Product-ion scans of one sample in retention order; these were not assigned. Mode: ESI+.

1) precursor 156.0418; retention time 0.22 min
156.0422 18
130.0629 2
113.9638 1
111.0747 2
110.0713 100
95.0604 6
93.0448 2
83.0606 3
74.0967 4

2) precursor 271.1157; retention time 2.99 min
271.1163 90
253.1749 19
252.1711 100
233.7424 4
224.1757 9
200.1662 5
182.1537 7
132.0773 9
129.9151 4
105.0697 4
84.0813 4
73.9207 4
70.0651 4
61.9434 4
59.8942 3

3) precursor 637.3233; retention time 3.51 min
637.3237 10
512.2397 4
470.2633 1
469.2572 7
468.2483 1
345.1774 10
344.1734 100
343.1657 35
329.1502 3
285.1593 3
271.1439 6
180.1023 1
126.0913 1

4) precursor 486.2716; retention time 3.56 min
486.2719 49
373.7139 1
362.1896 11
361.1877 100
349.1414 5
345.1445 3
343.1776 19
301.1650 2
196.1084 2
182.0940 2
182.0803 2
180.1030 2
178.0980 2
168.0661 3
138.0912 2
126.0913 2
86.0965 2
83.0859 2

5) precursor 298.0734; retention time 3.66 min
293.0695 4
276.0607 9
275.0577 100
275.0301 3
257.0461 18
239.0379 3
229.0520 24
228.7799 3
214.9995 3
211.0407 4
201.0209 11
189.0214 4
183.0105 13
171.0101 4
168.9942 4
165.0360 4
83.0856 3
72.9378 3

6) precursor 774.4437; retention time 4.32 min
728.3101 6
599.4197 5
468.5183 6
358.1814 8
357.1817 100
345.1818 7
197.1073 23
180.1022 42

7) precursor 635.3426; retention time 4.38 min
635.3425 4
369.4493 4
332.1667 4
331.1634 100
327.1678 16
206.0797 12
204.0638 7
202.0847 42
164.0688 5
148.0741 3
58.9782 3

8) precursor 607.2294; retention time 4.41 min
527.4744 3
499.1276 3
316.0548 3
315.0500 100
301.1557 27
293.1854 21
291.1708 5
273.1611 4
226.2629 3
180.1018 12
169.1078 3
168.1022 39
166.0867 51
150.0915 4
148.0757 11
126.0915 3
108.0811 4
89.0600 4

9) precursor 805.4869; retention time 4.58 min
665.8972 3
513.3078 17
396.2225 2
388.2233 13
305.1859 15
249.0014 3
209.1283 12
202.9069 2
180.1023 100
165.1405 3
148.1119 29

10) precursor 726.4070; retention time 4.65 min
460.4269 3
453.8249 4
434.2287 5
310.1455 4
309.1444 100
284.2834 3
210.8450 3
180.1022 62
162.0916 5
136.1122 12
126.0914 3

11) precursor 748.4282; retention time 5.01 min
456.2498 15
331.1662 16
305.1862 4
181.1060 6
180.1021 100
164.0720 3
152.0709 7
126.0914 3
100.9454 2
54.0463 1

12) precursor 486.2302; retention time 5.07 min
481.2256 10
464.2198 8
463.2155 100
448.0505 8
389.1768 17
377.1402 8
373.1820 10
349.0585 9
297.9363 8
160.8737 7
150.0375 8
118.1327 7
86.0911 6
53.0448 6

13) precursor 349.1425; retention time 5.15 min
349.1441 97
331.1350 12
294.9445 3
294.0984 4
242.0702 37
242.0335 34
224.0599 100
224.0257 9
206.0495 6
198.0837 4
196.0271 6
181.1055 5
180.1021 19
131.9543 2
122.1524 3
86.9507 2
83.0863 4
64.0744 2

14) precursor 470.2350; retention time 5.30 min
447.2187 33
429.2077 97
411.1986 100
408.1728 7
387.2438 7
376.1742 6
309.1320 12
114.8838 6
60.9275 5

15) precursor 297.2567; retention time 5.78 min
297.2576 100
275.0922 6
241.1960 7
227.1799 7
204.8707 6
201.1638 7
135.1163 8
121.1016 7
107.0856 8
95.0859 11
93.0700 7
93.0292 6
88.0993 6
84.9600 7
81.0704 8
73.0592 5
63.9054 5

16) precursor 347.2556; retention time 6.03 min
347.2564 100
273.0303 3
65.9683 4
53.9565 3

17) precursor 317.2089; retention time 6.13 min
317.2089 100
308.7107 9
271.8576 12
180.0889 7
95.0859 8
81.0699 8
53.9619 5

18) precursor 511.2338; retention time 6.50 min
511.2352 100
260.7114 10
110.8889 6
104.1070 7
80.1159 7
66.9419 7
58.0560 6

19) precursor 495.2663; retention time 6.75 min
472.2516 14
468.2492 2
467.2459 28
450.2388 16
449.2352 100
432.2264 13
431.2248 90
430.2228 2
429.2174 8
414.2176 6
413.2136 32
412.2077 2
411.1985 19
409.1828 14
407.1669 2
395.1679 2
353.3092 2
337.1612 2

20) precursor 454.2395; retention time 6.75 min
450.2358 6
449.2365 35
432.2271 20
431.2249 100
429.1670 23
415.1933 16
413.2184 27
411.1989 12
409.1841 13
397.1831 17
369.1876 4
337.1624 6
162.1059 3
124.8447 2
89.0599 3

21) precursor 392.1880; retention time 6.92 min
370.1773 5
369.1726 100
351.1619 18
313.1670 5
295.1818 5
271.0626 6
159.0600 3
149.0240 7
135.8981 3
98.0042 4
89.0597 4
71.0859 3

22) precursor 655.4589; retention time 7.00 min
655.4636 1
378.2098 2
373.2044 4
356.1971 6
355.1936 57
354.1968 5
353.1761 3
338.1858 10
337.1827 100
336.1824 15
335.1665 19
334.1597 2
333.1507 3
252.0818 1

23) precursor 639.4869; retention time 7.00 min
639.4878 10
380.2487 2
375.2422 5
362.2370 1
358.2349 6
357.2317 65
340.2245 9
339.2211 100
322.2131 4
321.2101 40

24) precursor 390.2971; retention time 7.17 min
390.2987 100
372.1894 16
371.1886 29
304.7288 3
293.2665 3
223.8605 2
149.0234 5
86.9791 2
73.0076 2

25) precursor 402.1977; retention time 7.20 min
402.1994 3
380.1855 11
379.1827 100
377.1675 5
362.1764 3
361.1716 31
359.1557 3
343.1617 18
317.1823 3
315.1678 3
281.0721 9
263.0621 7
245.0513 3
205.0212 3
121.1011 2
95.0858 2
81.0701 3
71.0858 2

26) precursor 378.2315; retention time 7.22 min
378.2333 2
373.2263 12
360.3271 5
356.2195 12
355.2162 100
338.2088 5
337.2458 2
337.2051 46

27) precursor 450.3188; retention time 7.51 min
450.3190 100
403.7502 5
398.1232 5
360.3244 46
356.2357 4
322.2785 4
305.3507 4
233.8373 4
180.0677 4
66.9407 4

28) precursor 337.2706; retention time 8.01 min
337.2718 100
335.1521 25
229.0373 15
225.0425 11
203.0211 22
199.0268 12
189.0059 92
185.0108 32
181.0523 13
174.9902 35
171.0318 9
170.9955 21
169.0161 12
167.0368 11
157.0161 13
154.9999 13
143.0002 14
131.0001 12

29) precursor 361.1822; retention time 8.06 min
361.1833 100
261.8585 4
211.0430 6
209.0478 6
196.9234 4
193.0673 7
90.9477 7
75.9115 4

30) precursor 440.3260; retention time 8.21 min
440.3265 100
305.2804 7
250.8085 1
233.8816 1
216.0953 1
199.0723 1
165.0901 2
160.0504 2
158.0339 18
74.9758 1

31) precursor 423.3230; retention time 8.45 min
423.3239 100
410.2917 2
390.1935 2
336.1650 2
333.1318 2
297.6725 2
260.0259 2
175.1481 3
95.0855 4
93.0705 3
81.0699 3
71.9975 2
57.0703 2
52.9021 2

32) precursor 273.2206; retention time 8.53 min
273.2191 70
255.2116 65
218.8684 12
215.8743 11
161.1326 100
159.1170 18
157.8284 10
147.1168 18
52.9053 7
50.9094 7

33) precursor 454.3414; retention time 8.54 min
454.3422 100
306.2836 1
305.2813 10
213.0895 2
172.0497 14

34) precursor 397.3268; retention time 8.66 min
397.3297 100
379.3143 34
219.3503 6
125.6642 5
116.5898 5
59.7766 5

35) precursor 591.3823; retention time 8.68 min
591.3885 8
470.3423 41
319.3882 6
307.0745 40
206.0636 100
204.0486 14
169.2172 6

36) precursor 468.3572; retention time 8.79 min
468.3580 100
306.2847 1
305.2813 10
204.0759 1
186.0654 12

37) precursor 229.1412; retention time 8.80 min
229.1414 100
211.1269 19
189.1140 3
69.0703 2

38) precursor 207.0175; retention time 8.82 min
184.0019 14
166.0981 1
165.9910 7
165.1136 6
156.9906 5
148.0866 3
134.9727 2
133.9748 39
124.0870 3
116.9720 5
116.9619 1
115.9642 100
113.9637 4
83.0606 1
80.9482 1

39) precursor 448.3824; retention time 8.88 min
448.3841 19
430.3727 16
429.3677 34
339.3211 4
334.9242 4
206.1262 5
205.1241 7
166.0946 41
165.0912 100
164.0839 28
131.8323 4
111.1344 3
83.0852 4

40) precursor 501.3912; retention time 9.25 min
501.3935 100
350.8203 7
225.7569 6
153.8576 7
91.9264 7
83.0983 6
64.9779 6

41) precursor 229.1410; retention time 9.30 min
229.1414 100
211.1260 12
204.2273 1
148.0871 5
142.0821 1

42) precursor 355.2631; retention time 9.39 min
355.2607 100
337.2536 24
331.7769 7
319.2451 6
309.2588 29
245.1523 12
227.1418 10
215.1797 8
199.1481 8
192.0691 6
149.1328 25
145.1011 27
125.0963 9
109.1018 9
95.0859 12

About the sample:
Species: Homo sapiens
Instrument: Q Exactive
Preparation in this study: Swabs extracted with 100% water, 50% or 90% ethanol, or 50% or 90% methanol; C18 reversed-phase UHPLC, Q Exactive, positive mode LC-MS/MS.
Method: C18 RP-UHPLC Q Exactive positive
Material: feces
Data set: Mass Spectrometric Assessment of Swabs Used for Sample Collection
